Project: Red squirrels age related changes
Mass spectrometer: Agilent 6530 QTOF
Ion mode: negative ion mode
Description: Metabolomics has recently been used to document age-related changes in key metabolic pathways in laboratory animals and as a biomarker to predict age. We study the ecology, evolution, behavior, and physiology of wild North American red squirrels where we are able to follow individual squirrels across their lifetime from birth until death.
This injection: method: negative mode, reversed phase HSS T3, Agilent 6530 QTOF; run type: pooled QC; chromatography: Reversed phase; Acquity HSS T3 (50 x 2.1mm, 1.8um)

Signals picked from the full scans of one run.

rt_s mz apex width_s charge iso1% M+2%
21 164.928 1.7e3 5 - - -
28 146.939 1.9e3 16 - - -
29 197.808 2.6e3 2 - - -
29 195.810 2.5e3 2 - - -
29 259.817 1.3e3 3 - - -
30 164.928 3.6e3 4 - - -
30 130.965 1.3e3 4 - - -
30 114.989 7.7e3 4 1 16 14
30 386.939 7.4e3 2 1 41 51
30 402.917 7.3e3 2 1 36 -
30 278.909 3.9e3 3 - - -
30 304.914 3.0e3 3 - - -
30 322.941 2.8e3 3 - - -
30 280.906 2.4e3 2 - - -
30 215.868 2.2e3 2 - - -
30 246.959 2.0e3 3 - - -
30 516.896 1.7e3 3 - - -
30 394.890 1.3e3 4 - - -
30 324.939 1.2e3 3 - - -
31 340.946 5.3e3 3 - - -
31 356.923 4.3e3 3 - - -
31 470.903 2.7e3 3 1 31 -
31 170.870 2.3e3 2 - - -
31 342.944 1.6e3 3 - - -
31 330.918 1.4e3 3 - - -
31 460.884 1.2e3 2 - - -
31 242.943 6.8e3 3 - - -
31 492.895 4.1e3 2 - - -
31 216.937 3.7e3 3 - - -
31 560.884 3.3e3 2 - - -
31 218.935 1.7e3 3 - - -
31 472.914 1.3e3 4 - - -
32 514.892 8.0e3 3 1 9 -
32 378.917 7.6e3 3 - - -
32 446.905 6.3e3 3 - - -
32 310.930 5.0e3 3 - - -
32 199.069 2.2e3 4 - - -
32 556.875 2.0e3 3 - - -
32 488.889 2.0e3 2 - - -
32 692.853 1.6e3 3 - - -
32 582.879 7.4e3 3 - - -
32 770.864 7.2e3 3 - - -
32 650.866 6.0e3 3 - - -
32 838.852 5.7e3 3 - - -
32 718.855 5.2e3 2 - - -
32 786.841 4.4e3 2 - - -
32 906.841 3.9e3 2 - - -
32 854.829 3.8e3 2 - - -
32 349.060 2.6e3 3 - - -
32 417.048 2.5e3 3 - - -
32 485.034 2.4e3 2 - - -
32 810.839 2.0e3 3 - - -
32 403.030 1.9e3 3 - - -
32 812.849 1.7e3 2 - - -
32 562.896 1.7e3 3 - - -
32 281.072 1.6e3 3 - - -
32 335.044 1.6e3 3 - - -
32 267.056 1.5e3 3 - - -
33 876.826 7.7e3 2 - - -
33 834.842 7.6e3 3 - - -
33 766.854 6.8e3 2 - - -
33 944.816 6.0e3 2 - - -
33 793.363 5.2e3 2 - - -
33 827.355 5.0e3 2 - - -
33 929.337 4.9e3 2 - - -
33 759.370 4.6e3 2 - - -
33 861.347 4.4e3 2 2 155 -
33 725.374 4.2e3 2 - - -
33 997.325 3.9e3 2 2 102 -
33 621.011 3.7e3 2 - - -
33 688.997 3.7e3 2 - - -
33 698.867 3.6e3 2 - - -
33 823.843 3.1e3 2 - - -
33 553.023 2.8e3 3 - - -
33 756.984 2.7e3 2 - - -
33 674.979 2.7e3 2 - - -
33 742.963 2.6e3 3 - - -
33 755.856 2.5e3 2 - - -
33 606.993 2.4e3 2 - - -
33 816.862 2.2e3 2 - - -
33 952.837 2.2e3 2 - - -
33 810.950 2.1e3 2 - - -
33 630.884 2.0e3 2 - - -
33 494.911 1.6e3 2 - - -
33 400.908 6.9e3 3 - - -
33 332.921 6.6e3 3 - - -
33 970.817 6.0e3 2 - - -
33 264.933 4.0e3 3 - - -
33 903.331 2.0e3 2 - - -
33 128.960 1.8e3 2 - - -
34 172.940 6.4e3 2 - - -
35 414.805 8.7e3 2 - - -
35 540.749 7.1e3 2 - - -
35 412.807 6.5e3 2 - - -
35 474.762 6.1e3 2 - - -
35 470.766 5.3e3 2 - - -
35 542.746 5.0e3 2 - - -
35 416.803 4.4e3 2 - - -
35 488.740 2.2e3 2 - - -
35 348.815 7.7e3 4 - - -
35 462.735 7.6e3 2 - - -
35 590.678 7.3e3 2 - - -
35 404.776 7.2e3 2 - - -
35 530.722 7.1e3 2 - - -
35 464.732 6.0e3 2 - - -
35 532.720 5.8e3 2 - - -
35 222.868 5.1e3 2 - - -
35 402.779 4.6e3 2 - - -
35 592.671 4.2e3 2 - - -
35 406.773 4.0e3 2 - - -
35 528.722 3.6e3 2 - - -
36 580.650 6.7e3 2 - - -
36 578.651 6.4e3 2 - - -
37 108.865 1.8e3 4 - - -
38 110.862 1.7e3 3 - - -
39 102.969 2.2e3 3 - - -
40 958.974 1.3e3 7 - - -
41 495.001 8.8e3 3 1 19 -
41 160.841 6.1e3 5 - - -
41 256.982 5.7e3 3 - - -
41 162.838 5.4e3 4 - - -
41 345.998 4.9e3 3 - - -
41 132.032 4.7e3 5 - - -
41 401.958 4.6e3 3 - - -
41 552.959 4.5e3 3 - - -
41 701.189 4.3e3 3 1 32 -
41 541.137 4.3e3 3 - - -
41 269.055 4.2e3 3 - - -
41 351.058 3.8e3 3 - - -
41 550.961 3.8e3 3 - - -
41 597.096 3.6e3 3 - - -
41 169.010 3.4e3 4 - - -
41 125.016 3.1e3 3 - - -
41 611.142 2.8e3 3 - - -
41 956.970 2.6e3 7 - - -
41 71.014 2.3e3 3 - - -
41 633.122 2.1e3 3 - - -
41 159.076 2.0e3 3 - - -
41 759.149 1.9e3 3 - - -
41 610.921 1.7e3 3 - - -
41 668.880 1.2e3 3 - - -
41 291.082 6.1e3 3 - - -
41 163.058 5.7e3 3 - - -
41 533.171 5.5e3 3 1 24 -
41 126.019 5.3e3 4 - - -
41 160.061 5.2e3 3 - - -
41 162.977 4.9e3 4 - - -
41 131.039 4.5e3 4 - - -
41 324.093 3.8e3 4 - - -
41 554.960 2.7e3 3 - - -
41 212.954 2.5e3 5 - - -
41 201.989 2.3e3 3 - - -
41 103.004 2.2e3 3 - - -
41 96.922 1.9e3 4 - - -
41 295.049 1.5e3 2 - - -
41 164.975 1.4e3 3 - - -
41 404.104 1.3e3 3 - - -
41 208.056 1.2e3 3 - - -
42 137.034 3.1e3 4 - - -
42 142.995 2.0e3 5 - - -
42 127.038 1.9e3 4 - - -
42 190.030 1.8e3 4 - - -
42 205.068 1.8e3 2 - - -
42 220.934 1.5e3 4 - - -
42 338.105 1.4e3 2 - - -
42 116.035 7.7e3 4 - - -
42 204.972 7.7e3 2 - - -
42 140.996 5.7e3 3 - - -
42 282.915 5.6e3 2 - - -
42 188.056 5.5e3 2 - - -
42 116.070 4.6e3 10 - - -
42 284.912 3.7e3 2 - - -
42 340.874 3.2e3 3 - - -
42 126.905 2.2e3 4 - - -
42 567.070 1.6e3 2 - - -
42 324.764 1.6e3 3 - - -
42 288.926 1.5e3 3 - - -
43 158.045 3.6e3 3 - - -
43 57.036 2.3e3 3 - - -
43 193.815 2.1e3 7 - - -
43 264.964 2.1e3 8 - - -
43 152.992 1.6e3 3 - - -
43 174.041 7.5e3 3 - - -
43 306.938 6.2e3 4 - - -
43 308.934 5.0e3 5 - - -
43 201.802 4.9e3 6 - - -
43 386.878 4.2e3 5 - - -
43 388.875 4.1e3 5 - - -
43 555.117 2.9e3 3 - - -
43 617.000 2.7e3 2 - - -
43 460.948 2.5e3 3 - - -
43 638.976 2.4e3 3 - - -
43 522.928 1.9e3 3 - - -
43 613.074 1.8e3 3 - - -
44 506.951 6.4e3 3 1 16 37
44 389.041 2.8e3 2 - - -
44 564.911 2.4e3 3 - - -
44 464.966 1.9e3 3 - - -
44 656.098 1.5e3 4 - - -
44 411.021 1.5e3 3 - - -
44 625.028 1.2e3 3 - - -
44 546.962 8.3e3 3 1 14 -
44 855.028 8.3e3 2 1 29 -
44 760.969 6.8e3 3 1 22 -
44 877.012 6.4e3 2 1 31 -
44 684.983 5.4e3 3 1 30 -
44 213.001 4.1e3 7 - - -
44 442.984 3.5e3 3 - - -
44 421.002 3.4e3 3 - - -
44 782.955 3.3e3 2 - - -
44 635.010 2.8e3 2 - - -
44 898.996 2.7e3 3 - - -
44 315.884 2.5e3 4 - - -
44 996.961 2.3e3 3 - - -
44 974.981 1.9e3 2 - - -
44 517.004 1.8e3 3 - - -
44 644.925 1.7e3 3 - - -
44 505.092 1.4e3 5 - - -
44 678.978 1.3e3 4 - - -
44 527.070 1.3e3 4 - - -
44 435.962 1.3e3 2 - - -
44 317.883 1.3e3 3 - - -
45 738.986 4.5e3 2 - - -
45 568.943 3.4e3 3 1 20 -
45 430.920 2.9e3 4 - - -
45 982.991 2.7e3 17 - - -
45 538.990 2.5e3 3 - - -
45 333.043 1.9e3 6 - - -
45 590.925 1.8e3 4 - - -
45 279.906 1.7e3 4 - - -
45 353.858 1.5e3 4 - - -
45 566.907 1.5e3 4 - - -
45 351.864 1.4e3 4 - - -
45 804.937 1.3e3 3 - - -
45 302.999 6.0e3 4 1 13 -
45 347.023 5.4e3 5 - - -
45 324.980 3.2e3 5 - - -
45 271.967 1.6e3 3 - - -
45 666.912 1.4e3 4 - - -
45 292.078 1.4e3 8 - - -
46 145.057 5.0e3 5 - - -
46 354.932 2.8e3 6 - - -
46 369.005 2.5e3 6 - - -
46 390.904 1.9e3 4 - - -
46 412.893 1.9e3 6 - - -
46 452.904 1.2e3 6 - - -
46 260.022 3.4e3 5 - - -
46 390.984 1.7e3 5 - - -
46 439.073 1.5e3 4 - - -
46 387.113 1.4e3 6 - - -
47 151.007 4.0e3 4 - - -
47 134.016 3.0e3 8 - - -
47 88.987 2.4e3 15 - - -
47 234.859 2.0e3 7 - - -
47 236.857 1.7e3 6 - - -
47 176.901 1.6e3 6 - - -
47 195.047 1.6e3 6 - - -
47 280.041 1.5e3 7 - - -
47 176.993 1.3e3 5 - - -
47 199.033 1.2e3 2 - - -
47 224.966 3.1e3 4 - - -
47 171.006 1.8e3 2 - - -
47 134.866 1.5e3 14 - - -
47 226.966 1.3e3 3 - - -
48 154.918 5.8e3 11 - - -
48 133.117 2.1e3 6 - - -
48 212.876 1.6e3 8 - - -
48 103.004 1.5e3 6 - - -
48 102.956 1.3e3 4 - - -
48 164.947 5.7e3 5 - - -
48 148.043 4.5e3 5 - - -
48 252.964 4.0e3 4 - - -
48 156.915 2.0e3 9 - - -
48 212.952 1.8e3 5 - - -
48 259.008 1.7e3 4 - - -
48 206.004 1.3e3 6 - - -
49 115.004 4.4e3 7 - - -
49 166.017 4.1e3 6 - - -
49 155.001 2.9e3 3 - - -
49 274.944 2.0e3 5 - - -
49 143.034 1.4e3 7 - - -
49 201.990 1.3e3 7 - - -
50 157.014 7.3e3 12 - - -
50 328.924 1.7e3 4 - - -
50 199.023 5.2e3 3 - - -
50 213.888 4.2e3 4 - - -
50 215.886 2.9e3 3 - - -
50 266.934 2.7e3 2 - - -
50 288.915 2.1e3 3 - - -
50 316.957 1.8e3 4 - - -
50 311.033 1.4e3 5 - - -
51 126.018 4.0e3 7 - - -
51 371.009 1.9e3 5 - - -
51 85.029 1.5e3 9 - - -
51 231.049 1.4e3 6 - - -
51 320.988 4.8e3 9 - - -
51 303.033 4.1e3 3 1 20 -
51 193.067 2.5e3 4 - - -
51 256.043 1.8e3 2 - - -
51 326.986 1.3e3 6 - - -
52 147.024 8.2e3 7 - - -
52 146.044 6.5e3 9 - - -
52 258.999 6.4e3 7 - - -
52 342.971 2.0e3 5 - - -
52 381.032 1.6e3 4 - - -
52 193.070 2.6e3 5 - - -
52 179.175 1.9e3 12 - - -
53 186.044 8.8e3 6 - - -
53 131.042 5.6e3 6 - - -
53 444.996 2.4e3 10 - - -
53 229.048 1.8e3 6 - - -
53 231.957 1.7e3 7 - - -
53 164.836 1.7e3 9 - - -
53 425.066 1.6e3 7 - - -
53 113.021 2.8e3 7 - - -
53 352.061 2.6e3 6 - - -
53 221.012 1.6e3 5 - - -
53 243.963 1.5e3 6 - - -
53 221.074 1.4e3 6 - - -
54 305.941 2.5e3 5 - - -
54 351.054 2.3e3 6 - - -
54 132.867 1.3e3 12 - - -
54 283.102 1.3e3 4 - - -
54 247.986 8.2e3 5 - - -
54 185.994 7.2e3 4 - - -
54 257.073 6.5e3 2 - - -
54 218.066 6.4e3 5 - - -
54 164.012 5.6e3 4 - - -
54 187.991 2.6e3 4 - - -
54 290.878 1.9e3 4 - - -
54 337.017 1.4e3 7 - - -
54 165.037 1.4e3 8 - - -
54 399.009 1.3e3 3 - - -
55 264.968 5.6e3 4 - - -
55 202.973 3.5e3 7 - - -
55 296.042 3.5e3 4 - - -
55 372.103 2.8e3 5 - - -
55 166.011 2.5e3 5 - - -
55 318.030 2.2e3 4 - - -
55 342.041 2.0e3 4 - - -
55 360.001 1.6e3 4 - - -
55 116.035 7.9e3 7 - - -
55 359.036 1.6e3 6 - - -
55 74.025 1.3e3 4 - - -
56 257.028 7.9e3 6 - - -
56 224.970 6.6e3 6 - - -
56 281.045 5.2e3 4 - - -
56 137.034 2.8e3 9 - - -
56 346.053 1.7e3 3 - - -
56 355.073 1.3e3 5 - - -
57 127.037 2.6e3 4 - - -
57 285.062 2.3e3 7 - - -
57 280.051 1.6e3 3 - - -
57 269.024 2.3e3 4 - - -
57 158.046 2.2e3 5 - - -
57 233.028 1.6e3 8 - - -
58 175.025 8.8e3 6 - - -
58 163.060 3.1e3 6 - - -
58 171.027 2.5e3 2 - - -
58 152.027 1.7e3 7 - - -
58 404.093 1.5e3 5 - - -
58 160.061 3.5e3 8 - - -
58 292.080 3.0e3 6 - - -
58 307.034 2.7e3 11 - - -
58 238.031 1.8e3 4 - - -
58 342.047 1.5e3 3 - - -
58 383.121 1.3e3 4 - - -
58 291.078 1.3e3 4 - - -
59 174.040 7.5e3 4 - - -
59 188.054 7.3e3 5 - - -
59 333.093 4.7e3 8 1 19 -
59 159.030 2.8e3 5 - - -
59 259.004 2.8e3 6 - - -
59 231.963 2.4e3 3 - - -
59 263.032 2.2e3 7 - - -
59 300.016 1.6e3 4 - - -
59 335.051 3.4e3 4 - - -
59 323.007 2.0e3 11 - - -
59 232.976 1.5e3 7 - - -
60 357.104 3.7e3 6 1 21 -
60 148.042 3.3e3 9 - - -
60 209.979 1.2e3 4 - - -
60 286.970 3.0e3 4 - - -
60 379.085 2.1e3 13 - - -
60 136.995 1.9e3 4 - - -
61 403.013 1.4e3 2 - - -
61 342.043 1.3e3 9 - - -
61 264.988 7.2e3 5 1 14 -
61 359.049 5.0e3 5 1 18 -
61 381.029 4.5e3 5 - - -
61 325.018 3.8e3 8 - - -
61 71.014 2.3e3 4 - - -
61 333.960 2.0e3 6 - - -
61 227.019 1.8e3 2 - - -
61 354.936 1.5e3 10 - - -
61 319.003 1.4e3 4 - - -
62 524.978 8.4e3 4 1 16 13
62 332.951 6.1e3 8 - - -
62 430.919 4.5e3 6 1 9 21
62 546.961 2.8e3 5 - - -
